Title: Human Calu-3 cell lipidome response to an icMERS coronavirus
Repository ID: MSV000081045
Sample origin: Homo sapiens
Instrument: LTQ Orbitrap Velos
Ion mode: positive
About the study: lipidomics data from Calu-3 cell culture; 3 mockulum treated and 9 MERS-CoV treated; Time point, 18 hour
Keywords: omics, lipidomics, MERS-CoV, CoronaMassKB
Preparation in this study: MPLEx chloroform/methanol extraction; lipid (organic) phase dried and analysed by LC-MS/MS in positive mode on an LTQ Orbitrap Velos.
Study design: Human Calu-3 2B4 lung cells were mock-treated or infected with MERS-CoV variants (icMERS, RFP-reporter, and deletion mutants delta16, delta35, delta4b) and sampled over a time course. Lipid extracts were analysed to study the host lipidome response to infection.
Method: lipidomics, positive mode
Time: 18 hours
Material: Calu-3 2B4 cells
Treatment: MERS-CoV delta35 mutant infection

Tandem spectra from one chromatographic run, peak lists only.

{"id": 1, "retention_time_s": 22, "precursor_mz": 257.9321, "x": [127.076, 141.159, 146.097, 183.035, 212.222, 213.138, 223.068, 239.251, 240.206, 241.200], "y": [238, 266, 216, 245, 300, 449, 264, 404, 999, 807]}

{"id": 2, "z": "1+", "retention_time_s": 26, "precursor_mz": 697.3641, "x": [309.111, 323.332, 464.936, 539.147, 599.889, 637.710, 654.159, 678.938, 680.350, 688.578], "y": [199, 791, 222, 188, 171, 278, 174, 370, 999, 197]}

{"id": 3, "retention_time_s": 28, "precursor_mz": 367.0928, "x": [164.996, 207.184, 219.195, 225.080, 261.090, 285.161, 308.985, 330.404, 339.994, 349.082], "y": [80, 72, 65, 85, 95, 67, 999, 74, 431, 453]}

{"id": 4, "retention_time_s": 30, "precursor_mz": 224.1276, "x": [58.050, 136.107, 139.050, 141.072, 164.920, 166.205, 181.185, 196.168, 206.160, 207.153], "y": [91, 93, 64, 91, 380, 176, 141, 229, 450, 999]}

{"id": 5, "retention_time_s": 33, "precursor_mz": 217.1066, "x": [111.085, 129.051, 154.964, 157.115, 157.960, 173.172, 175.056, 175.928, 199.114, 200.094], "y": [207, 131, 630, 375, 344, 999, 125, 493, 969, 217]}

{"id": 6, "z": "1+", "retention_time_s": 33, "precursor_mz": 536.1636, "x": [147.066, 149.045, 221.084, 281.051, 299.061, 326.965, 341.022, 344.976, 415.037, 512.403], "y": [199, 398, 111, 999, 707, 150, 110, 169, 492, 54]}

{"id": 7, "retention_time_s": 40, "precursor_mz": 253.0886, "x": [111.042, 151.080, 153.068, 175.078, 176.980, 193.015, 207.113, 210.964, 217.202, 235.125], "y": [100, 124, 104, 89, 104, 135, 157, 84, 119, 999]}

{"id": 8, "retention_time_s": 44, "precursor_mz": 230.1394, "x": [127.828, 176.186, 206.068, 219.853, 230.140], "y": [15, 13, 16, 14, 999]}

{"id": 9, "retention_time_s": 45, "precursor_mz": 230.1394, "x": [96.007, 133.012, 136.028, 170.058, 174.223, 175.173, 188.146, 202.206, 212.206, 213.199], "y": [155, 122, 134, 860, 206, 195, 207, 124, 999, 772]}

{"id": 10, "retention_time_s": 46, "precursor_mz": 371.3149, "x": [110.975, 128.954, 147.116, 177.074, 241.202, 259.083, 311.159, 329.107, 353.277, 355.095], "y": [214, 591, 384, 175, 397, 999, 150, 122, 370, 464]}

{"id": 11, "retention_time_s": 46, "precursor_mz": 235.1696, "x": [113.077, 128.990, 151.145, 165.100, 178.038, 179.110, 193.044, 199.103, 217.080, 217.966], "y": [117, 124, 76, 106, 160, 80, 338, 82, 999, 138]}

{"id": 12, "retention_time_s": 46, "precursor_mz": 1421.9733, "x": [943.162, 1047.986, 1138.590, 1336.882, 1349.544, 1393.824, 1404.624], "y": [423, 727, 395, 308, 926, 999, 259]}

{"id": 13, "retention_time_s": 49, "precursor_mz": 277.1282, "x": [123.152, 157.091, 179.076, 203.112, 231.075, 235.077, 235.986, 236.853, 259.180, 259.997], "y": [138, 132, 172, 499, 202, 204, 158, 211, 999, 166]}

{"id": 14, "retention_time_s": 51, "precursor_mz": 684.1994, "x": [340.998, 354.961, 428.287, 429.094, 626.892, 640.732, 662.934, 666.508, 667.390, 669.687], "y": [123, 205, 57, 999, 56, 58, 51, 102, 46, 104]}

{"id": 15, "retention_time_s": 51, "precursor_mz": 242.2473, "x": [123.085, 168.015, 169.118, 183.192, 197.904, 199.859, 201.033, 206.216, 218.989, 225.260], "y": [135, 191, 164, 181, 590, 132, 188, 143, 249, 999]}

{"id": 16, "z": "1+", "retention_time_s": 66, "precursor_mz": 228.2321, "x": [98.041, 118.087, 124.098, 135.102, 164.955, 168.182, 175.158, 183.154, 193.199, 210.210], "y": [69, 102, 151, 77, 228, 194, 225, 139, 816, 999]}

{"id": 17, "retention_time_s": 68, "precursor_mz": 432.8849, "x": [318.910, 320.970, 322.901, 344.171, 345.170, 373.038, 389.259, 414.685, 415.402, 416.284], "y": [142, 565, 973, 159, 155, 271, 276, 654, 999, 467]}

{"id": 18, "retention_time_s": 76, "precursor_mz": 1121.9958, "x": [498.940, 949.058, 987.389, 1019.793, 1077.649, 1078.629, 1104.652], "y": [999, 815, 452, 801, 632, 856, 402]}

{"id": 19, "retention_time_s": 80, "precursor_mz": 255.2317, "x": [97.105, 129.057, 149.109, 191.005, 195.143, 213.150, 219.157, 220.256, 237.153, 239.785], "y": [64, 38, 55, 40, 166, 54, 207, 106, 999, 47]}

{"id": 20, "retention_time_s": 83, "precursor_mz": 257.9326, "x": [58.055, 199.925, 213.954, 216.030, 216.894, 222.073, 230.276, 239.191, 240.182, 241.170], "y": [193, 151, 136, 184, 173, 141, 158, 162, 600, 999]}

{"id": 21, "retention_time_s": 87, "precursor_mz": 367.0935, "x": [239.269, 307.152, 308.175, 309.089, 321.351, 322.986, 331.379, 340.176, 349.257, 350.144], "y": [65, 85, 183, 999, 96, 67, 81, 266, 549, 103]}

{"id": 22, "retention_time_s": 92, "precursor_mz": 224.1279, "x": [108.076, 155.067, 163.998, 165.067, 166.193, 167.196, 181.157, 182.044, 206.152, 206.991], "y": [144, 110, 107, 401, 113, 106, 144, 153, 999, 173]}

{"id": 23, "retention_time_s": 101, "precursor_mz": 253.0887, "x": [125.023, 135.057, 182.929, 193.140, 195.039, 197.207, 207.141, 217.236, 235.165, 236.194], "y": [88, 65, 96, 118, 190, 87, 88, 295, 999, 94]}

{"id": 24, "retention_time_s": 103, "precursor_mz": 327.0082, "x": [98.969, 132.998, 175.005, 177.088, 244.901, 250.936, 266.969, 281.111, 293.067, 309.306], "y": [65, 58, 150, 42, 38, 999, 80, 51, 29, 187]}

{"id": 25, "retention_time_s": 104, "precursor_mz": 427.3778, "x": [111.007, 129.058, 185.128, 203.133, 269.204, 287.242, 315.368, 345.080, 409.085, 410.239], "y": [78, 184, 158, 43, 999, 253, 207, 42, 100, 58]}

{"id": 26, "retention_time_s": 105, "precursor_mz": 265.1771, "x": [59.053, 113.149, 145.091, 149.135, 206.126, 207.117, 209.095, 223.262, 247.170, 248.051], "y": [48, 82, 78, 74, 999, 203, 59, 62, 692, 86]}

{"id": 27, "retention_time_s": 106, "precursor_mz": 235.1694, "x": [128.895, 135.010, 149.075, 161.044, 175.001, 179.050, 190.985, 192.946, 217.183, 218.116], "y": [168, 116, 91, 92, 91, 180, 101, 342, 999, 141]}

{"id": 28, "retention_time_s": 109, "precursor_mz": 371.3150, "x": [111.013, 128.937, 146.921, 223.010, 241.116, 259.077, 311.207, 353.060, 353.850, 355.113], "y": [143, 749, 282, 88, 368, 999, 101, 351, 113, 453]}

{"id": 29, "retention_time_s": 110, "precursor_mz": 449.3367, "x": [363.951, 385.020, 389.083, 391.483, 405.017, 406.242, 413.044, 431.096, 432.312, 433.201], "y": [325, 278, 272, 384, 720, 530, 227, 999, 464, 606]}

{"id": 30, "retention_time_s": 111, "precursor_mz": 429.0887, "x": [208.940, 270.148, 311.092, 318.999, 340.999, 341.936, 359.125, 369.133, 371.014, 411.043], "y": [79, 46, 35, 366, 999, 34, 154, 41, 44, 111]}

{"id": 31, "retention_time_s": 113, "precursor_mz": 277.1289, "x": [96.995, 131.000, 138.999, 149.078, 181.173, 195.238, 203.039, 217.136, 221.095, 259.090], "y": [97, 64, 83, 63, 100, 83, 374, 111, 65, 999]}

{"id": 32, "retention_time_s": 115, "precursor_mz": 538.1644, "x": [281.022, 282.075, 283.060, 300.882, 440.165, 493.943, 505.142, 519.934, 521.085, 526.710], "y": [120, 65, 129, 135, 64, 78, 390, 108, 999, 90]}

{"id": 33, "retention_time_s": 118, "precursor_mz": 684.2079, "x": [281.134, 341.056, 355.096, 359.072, 429.141, 510.859, 608.334, 626.544, 640.152, 666.049], "y": [84, 96, 143, 41, 999, 38, 38, 129, 55, 94]}

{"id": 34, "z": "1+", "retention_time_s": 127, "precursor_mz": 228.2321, "x": [71.082, 97.106, 128.003, 165.093, 170.130, 175.187, 193.153, 198.907, 210.130, 211.140], "y": [183, 135, 96, 105, 460, 340, 470, 115, 869, 999]}

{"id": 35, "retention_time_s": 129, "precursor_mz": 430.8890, "x": [208.930, 318.977, 320.853, 340.905, 342.074, 343.064, 360.417, 361.067, 386.882, 413.326], "y": [174, 711, 999, 190, 332, 684, 145, 205, 230, 727]}

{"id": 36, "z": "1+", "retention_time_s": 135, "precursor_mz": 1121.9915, "x": [802.436, 809.074, 810.695, 934.749, 1049.604, 1062.688, 1077.444, 1079.284, 1103.588], "y": [197, 637, 197, 333, 333, 103, 283, 999, 221]}

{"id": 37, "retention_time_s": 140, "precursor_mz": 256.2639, "x": [126.040, 168.156, 192.233, 196.077, 214.873, 215.937, 220.184, 232.952, 238.200, 239.164], "y": [87, 119, 78, 361, 183, 141, 176, 88, 999, 632]}

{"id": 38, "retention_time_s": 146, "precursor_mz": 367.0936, "x": [161.091, 180.208, 235.246, 265.178, 307.082, 309.085, 331.227, 340.147, 349.245, 350.230], "y": [52, 53, 81, 49, 87, 999, 76, 389, 321, 69]}

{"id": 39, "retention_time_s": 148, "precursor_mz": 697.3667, "x": [305.245, 340.097, 608.840, 634.913, 644.834, 654.030, 658.434, 666.222, 679.109, 680.429], "y": [252, 333, 265, 311, 270, 227, 274, 513, 999, 755]}

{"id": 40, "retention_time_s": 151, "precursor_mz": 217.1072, "x": [110.937, 143.024, 155.075, 157.121, 157.967, 161.072, 173.080, 175.911, 176.887, 199.056], "y": [98, 43, 741, 373, 226, 52, 722, 888, 70, 999]}

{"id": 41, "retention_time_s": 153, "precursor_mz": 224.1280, "x": [108.119, 135.170, 146.088, 163.923, 164.980, 182.173, 183.074, 206.126, 207.172, 208.100], "y": [149, 185, 633, 89, 999, 144, 194, 835, 381, 278]}

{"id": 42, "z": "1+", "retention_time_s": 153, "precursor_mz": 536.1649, "x": [147.065, 149.045, 221.084, 281.051, 299.062, 341.018, 344.975, 358.798, 359.026, 415.037], "y": [164, 451, 118, 999, 685, 148, 205, 109, 109, 447]}

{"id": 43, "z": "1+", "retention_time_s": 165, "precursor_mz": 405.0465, "x": [220.108, 238.119, 248.103, 292.202, 304.165, 322.176, 357.026, 358.027, 405.049], "y": [539, 56, 20, 91, 910, 999, 28, 80, 38]}

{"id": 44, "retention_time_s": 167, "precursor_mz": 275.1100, "x": [140.181, 146.055, 154.199, 163.046, 171.123, 215.264, 229.214, 247.102, 257.116, 258.126], "y": [124, 161, 140, 157, 324, 172, 353, 166, 999, 527]}

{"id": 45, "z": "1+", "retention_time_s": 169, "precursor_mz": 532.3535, "x": [319.109, 375.172, 431.234, 487.297, 532.355], "y": [36, 999, 909, 319, 59]}

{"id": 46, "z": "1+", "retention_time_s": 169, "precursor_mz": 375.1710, "x": [263.047, 319.110, 375.173], "y": [454, 999, 576]}

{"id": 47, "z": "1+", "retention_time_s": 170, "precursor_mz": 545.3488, "x": [314.059, 315.197, 489.192, 503.573, 510.482, 527.524, 528.431, 533.730, 535.903, 536.812], "y": [96, 60, 153, 54, 77, 999, 354, 257, 67, 185]}

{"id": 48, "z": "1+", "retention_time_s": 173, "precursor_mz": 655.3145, "x": [175.016, 181.026, 227.047, 257.058, 283.110, 313.120, 369.183, 487.129, 543.192, 599.254], "y": [102, 343, 121, 66, 211, 667, 586, 252, 999, 369]}

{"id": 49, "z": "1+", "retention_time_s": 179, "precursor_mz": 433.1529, "x": [215.106, 244.916, 279.093, 321.004, 375.290, 376.220, 377.147, 377.794, 415.293, 416.275], "y": [53, 60, 114, 149, 49, 378, 999, 45, 241, 227]}

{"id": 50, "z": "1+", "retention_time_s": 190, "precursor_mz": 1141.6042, "x": [487.297, 543.205, 599.328, 655.330], "y": [22, 108, 490, 999]}

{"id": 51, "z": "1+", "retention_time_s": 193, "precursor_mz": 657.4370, "x": [313.120, 314.124, 369.183, 370.186, 371.188, 489.134, 544.194, 545.196, 600.257, 601.259], "y": [107, 108, 118, 198, 188, 84, 325, 786, 212, 999]}

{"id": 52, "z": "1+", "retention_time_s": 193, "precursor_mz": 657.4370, "x": [171.065, 544.298, 545.253, 600.419, 601.343], "y": [445, 41, 85, 249, 999]}

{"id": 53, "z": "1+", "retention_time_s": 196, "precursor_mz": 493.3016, "x": [329.204, 345.073, 381.220, 411.067, 433.227, 436.428, 437.269, 438.185, 475.351, 476.293], "y": [25, 24, 41, 134, 38, 58, 999, 29, 27, 29]}

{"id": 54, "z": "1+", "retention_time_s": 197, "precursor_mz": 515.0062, "x": [104.992, 186.995, 268.999], "y": [313, 999, 510]}

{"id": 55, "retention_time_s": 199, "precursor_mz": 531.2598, "x": [449.159, 471.418, 472.981, 487.006], "y": [59, 28, 999, 679]}

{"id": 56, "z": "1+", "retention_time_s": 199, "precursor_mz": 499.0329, "x": [104.992, 186.995, 195.099, 251.126, 253.141, 268.998, 309.167, 367.209, 425.251, 439.267], "y": [464, 999, 181, 174, 204, 271, 291, 667, 497, 478]}

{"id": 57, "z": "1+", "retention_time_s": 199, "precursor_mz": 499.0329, "x": [253.126, 309.188, 351.178, 367.162, 411.217, 416.990, 421.277, 425.274, 439.276, 442.284], "y": [86, 188, 203, 563, 124, 939, 82, 497, 999, 100]}

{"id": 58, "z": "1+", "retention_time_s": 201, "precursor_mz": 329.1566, "x": [122.985, 136.991, 139.024, 181.076, 183.043, 195.113, 197.060, 237.184, 255.133, 269.188], "y": [115, 212, 67, 182, 190, 239, 460, 55, 999, 133]}

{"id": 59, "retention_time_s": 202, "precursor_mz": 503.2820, "x": [128.954, 181.083, 195.099, 239.126, 253.141, 311.183, 369.226, 371.204, 429.247, 503.282], "y": [233, 97, 314, 130, 353, 358, 189, 112, 283, 999]}

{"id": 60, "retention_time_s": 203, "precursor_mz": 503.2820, "x": [195.003, 239.088, 253.087, 297.143, 311.177, 369.219, 371.212, 429.254, 485.329, 494.800], "y": [714, 340, 971, 288, 765, 577, 483, 999, 247, 295]}

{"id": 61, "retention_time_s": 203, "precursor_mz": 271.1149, "x": [123.042, 136.993, 138.977, 140.158, 181.016, 197.052, 199.151, 211.191, 253.169, 254.248], "y": [144, 204, 350, 102, 115, 999, 254, 91, 384, 88]}

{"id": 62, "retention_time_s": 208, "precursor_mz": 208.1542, "x": [88.054, 95.989, 126.072, 132.075, 146.130, 148.093, 150.066, 180.102, 190.085, 191.034], "y": [241, 110, 322, 125, 778, 141, 999, 580, 444, 83]}

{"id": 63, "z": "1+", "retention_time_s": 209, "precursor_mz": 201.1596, "x": [74.014, 101.978, 138.106, 145.133, 153.081, 156.086, 171.036, 173.140, 183.141, 184.160], "y": [999, 123, 521, 120, 179, 644, 863, 282, 669, 234]}

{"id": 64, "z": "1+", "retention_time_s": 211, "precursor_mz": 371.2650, "x": [129.072, 133.077, 147.032, 171.098, 239.247, 259.268, 283.155, 327.329, 353.311, 355.138], "y": [92, 68, 100, 605, 66, 173, 64, 65, 106, 999]}

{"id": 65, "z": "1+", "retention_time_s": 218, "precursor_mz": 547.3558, "x": [431.477, 435.288, 448.910, 486.358, 487.560, 524.816, 528.966, 530.240, 538.231, 538.842], "y": [198, 222, 286, 259, 221, 339, 909, 999, 565, 301]}

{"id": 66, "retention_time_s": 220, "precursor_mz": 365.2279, "x": [157.110, 185.081, 202.969, 249.176, 280.968, 305.013, 329.240, 347.126, 348.226, 349.001], "y": [317, 303, 196, 188, 248, 294, 273, 999, 311, 182]}

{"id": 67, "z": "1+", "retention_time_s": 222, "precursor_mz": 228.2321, "x": [154.079, 155.101, 168.126, 170.133, 178.051, 186.149, 192.151, 196.128, 210.137, 211.185], "y": [75, 192, 80, 232, 80, 115, 107, 170, 999, 412]}

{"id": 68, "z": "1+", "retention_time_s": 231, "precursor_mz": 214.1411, "x": [113.998, 122.999, 138.021, 139.040, 140.007, 153.126, 154.104, 179.039, 196.086, 197.091], "y": [67, 74, 266, 452, 119, 69, 140, 75, 999, 520]}

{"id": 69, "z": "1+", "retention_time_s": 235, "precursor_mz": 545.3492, "x": [187.155, 413.271, 425.268, 429.314, 471.410, 485.308, 486.726, 487.511, 527.361, 528.314], "y": [281, 312, 268, 256, 481, 460, 228, 999, 838, 336]}

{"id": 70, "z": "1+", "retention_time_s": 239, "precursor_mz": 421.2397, "x": [228.195, 281.188, 361.306, 363.198, 365.195, 389.271, 402.698, 403.381, 412.172, 412.903], "y": [218, 201, 254, 259, 842, 243, 223, 887, 840, 999]}

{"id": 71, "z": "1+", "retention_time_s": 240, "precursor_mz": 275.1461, "x": [160.989, 187.051, 215.136, 217.113, 229.138, 239.291, 240.214, 247.221, 257.244, 258.138], "y": [89, 85, 157, 212, 158, 127, 123, 131, 999, 696]}

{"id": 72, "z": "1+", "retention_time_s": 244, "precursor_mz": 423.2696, "x": [213.133, 215.120, 311.268, 329.134, 347.127, 365.249, 391.414, 405.256, 406.223, 414.769], "y": [101, 101, 107, 232, 999, 483, 129, 374, 158, 178]}

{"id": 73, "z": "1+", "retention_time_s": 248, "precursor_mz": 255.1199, "x": [122.946, 137.068, 140.033, 181.044, 195.095, 197.071, 209.079, 219.134, 236.152, 237.148], "y": [240, 160, 118, 508, 999, 78, 38, 41, 62, 306]}

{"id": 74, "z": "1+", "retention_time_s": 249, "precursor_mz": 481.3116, "x": [156.961, 214.997, 369.266, 387.151, 405.215, 423.347, 463.465, 464.459, 472.865], "y": [33, 25, 39, 56, 150, 98, 46, 457, 999]}

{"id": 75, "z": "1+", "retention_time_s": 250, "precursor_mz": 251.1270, "x": [123.081, 125.060, 149.060, 191.143, 193.084, 193.123, 205.122, 233.117, 233.151, 251.126], "y": [127, 42, 367, 44, 167, 36, 659, 999, 46, 725]}

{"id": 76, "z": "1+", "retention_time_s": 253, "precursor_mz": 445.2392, "x": [181.049, 195.092, 237.126, 253.132, 255.135, 311.193, 313.198, 371.239, 385.310, 429.130], "y": [298, 542, 139, 585, 157, 204, 913, 999, 604, 312]}

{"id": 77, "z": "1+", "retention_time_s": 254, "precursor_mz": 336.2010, "x": [121.985, 136.062, 140.980, 204.124, 215.888, 301.213, 336.200], "y": [34, 76, 49, 999, 52, 46, 316]}

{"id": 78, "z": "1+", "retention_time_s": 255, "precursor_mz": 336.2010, "x": [115.014, 123.055, 139.106, 204.075, 278.236, 291.124, 300.986, 304.026, 318.269, 319.171], "y": [111, 215, 97, 390, 146, 168, 206, 101, 838, 999]}

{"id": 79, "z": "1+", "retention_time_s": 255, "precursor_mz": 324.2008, "x": [121.101, 140.107, 140.143, 194.114, 277.193, 289.180, 305.223, 306.204, 306.236, 307.187], "y": [384, 538, 459, 391, 349, 999, 503, 546, 831, 419]}

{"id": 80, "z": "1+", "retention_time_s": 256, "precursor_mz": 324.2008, "x": [193.051, 237.194, 251.236, 267.169, 278.220, 288.167, 289.223, 305.198, 306.208, 307.314], "y": [167, 95, 107, 99, 105, 233, 294, 104, 999, 537]}

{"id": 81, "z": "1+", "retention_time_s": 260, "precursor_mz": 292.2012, "x": [143.013, 163.150, 170.113, 180.149, 209.144, 239.197, 257.210, 273.250, 274.185, 275.167], "y": [195, 65, 195, 53, 353, 114, 338, 71, 796, 999]}

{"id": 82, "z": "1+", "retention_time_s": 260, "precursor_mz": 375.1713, "x": [263.047, 319.109, 375.172], "y": [444, 999, 574]}

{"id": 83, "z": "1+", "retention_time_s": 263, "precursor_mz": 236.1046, "x": [138.097, 158.989, 194.177, 217.142, 218.180, 219.155], "y": [239, 999, 26, 29, 145, 103]}

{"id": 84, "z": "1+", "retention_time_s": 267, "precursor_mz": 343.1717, "x": [123.042, 136.998, 181.021, 183.059, 194.971, 197.092, 211.115, 255.093, 269.210, 325.285], "y": [147, 92, 142, 100, 197, 165, 144, 999, 269, 99]}

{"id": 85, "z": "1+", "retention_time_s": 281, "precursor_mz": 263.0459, "x": [123.050, 203.243, 205.133, 207.148, 217.083, 221.152, 227.228, 235.228, 244.151, 245.163], "y": [64, 127, 108, 74, 175, 76, 104, 87, 112, 999]}

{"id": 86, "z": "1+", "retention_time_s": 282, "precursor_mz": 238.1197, "x": [98.032, 156.055, 180.032, 203.161, 219.118, 220.135, 221.125], "y": [23, 999, 333, 53, 41, 111, 173]}

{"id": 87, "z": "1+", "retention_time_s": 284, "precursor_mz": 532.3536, "x": [319.109, 375.172, 431.234, 487.297, 532.355], "y": [36, 999, 908, 344, 55]}

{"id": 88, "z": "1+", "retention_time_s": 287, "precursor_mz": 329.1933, "x": [139.001, 181.117, 183.011, 197.088, 251.188, 253.096, 255.154, 269.190, 294.274, 311.242], "y": [193, 68, 165, 999, 77, 107, 766, 372, 76, 200]}

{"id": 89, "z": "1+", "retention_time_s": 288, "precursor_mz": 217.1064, "x": [111.051, 128.982, 154.983, 161.052, 173.041, 175.134, 175.999, 189.111, 199.064, 200.157], "y": [116, 91, 886, 139, 979, 141, 53, 183, 999, 261]}

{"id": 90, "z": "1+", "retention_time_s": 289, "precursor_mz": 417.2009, "x": [197.088, 220.184, 255.189, 329.258, 332.195, 354.305, 359.289, 381.398, 399.278, 400.287], "y": [209, 153, 225, 344, 144, 269, 275, 180, 999, 336]}

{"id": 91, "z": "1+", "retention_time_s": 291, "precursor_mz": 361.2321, "x": [91.108, 174.034, 251.140, 253.212, 277.119, 325.357, 326.227, 333.353, 343.226, 344.278], "y": [99, 128, 198, 114, 106, 151, 143, 107, 999, 289]}

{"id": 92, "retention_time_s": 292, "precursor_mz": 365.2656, "x": [174.126, 265.155, 277.149, 292.245, 307.123, 319.229, 320.161, 333.310, 347.200, 348.149], "y": [36, 35, 45, 55, 104, 37, 999, 31, 305, 52]}

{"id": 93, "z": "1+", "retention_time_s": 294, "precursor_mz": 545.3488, "x": [295.210, 353.236, 369.325, 413.489, 429.310, 471.381, 485.121, 527.122, 528.247, 536.781], "y": [380, 470, 421, 312, 565, 431, 735, 999, 398, 345]}

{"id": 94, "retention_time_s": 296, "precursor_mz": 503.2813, "x": [181.033, 195.032, 239.140, 253.127, 297.168, 311.206, 369.245, 371.255, 429.275, 443.357], "y": [129, 672, 177, 737, 153, 666, 390, 588, 999, 544]}

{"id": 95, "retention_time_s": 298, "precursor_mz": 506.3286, "x": [158.053, 195.040, 265.062, 372.218, 375.173, 376.175, 377.178, 432.237, 433.241, 489.304], "y": [28, 23, 24, 26, 74, 439, 671, 306, 999, 664]}

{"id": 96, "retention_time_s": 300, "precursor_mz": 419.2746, "x": [100.112, 128.954, 149.024, 167.007, 243.202, 275.088, 307.111, 320.194, 363.168, 374.243], "y": [709, 209, 100, 101, 75, 175, 71, 77, 122, 999]}

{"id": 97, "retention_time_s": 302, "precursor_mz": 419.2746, "x": [127.084, 275.127, 293.251, 317.266, 320.169, 361.290, 363.196, 374.307, 401.432, 402.291], "y": [73, 181, 112, 98, 146, 103, 291, 999, 185, 152]}

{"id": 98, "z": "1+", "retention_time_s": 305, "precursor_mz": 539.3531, "x": [122.958, 181.040, 215.070, 409.278, 427.332, 445.199, 463.330, 481.308, 521.294, 522.102], "y": [258, 339, 736, 145, 148, 653, 999, 437, 190, 159]}

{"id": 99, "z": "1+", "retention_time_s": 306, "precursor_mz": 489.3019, "x": [264.049, 265.051, 319.109, 320.113, 321.115, 357.225, 375.171, 376.176, 377.178, 429.279], "y": [69, 51, 125, 390, 360, 56, 82, 676, 999, 49]}

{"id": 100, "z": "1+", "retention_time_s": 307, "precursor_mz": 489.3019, "x": [376.220, 377.146, 429.237, 431.291, 432.266, 433.232, 471.456, 472.334], "y": [104, 148, 24, 40, 301, 999, 37, 21]}
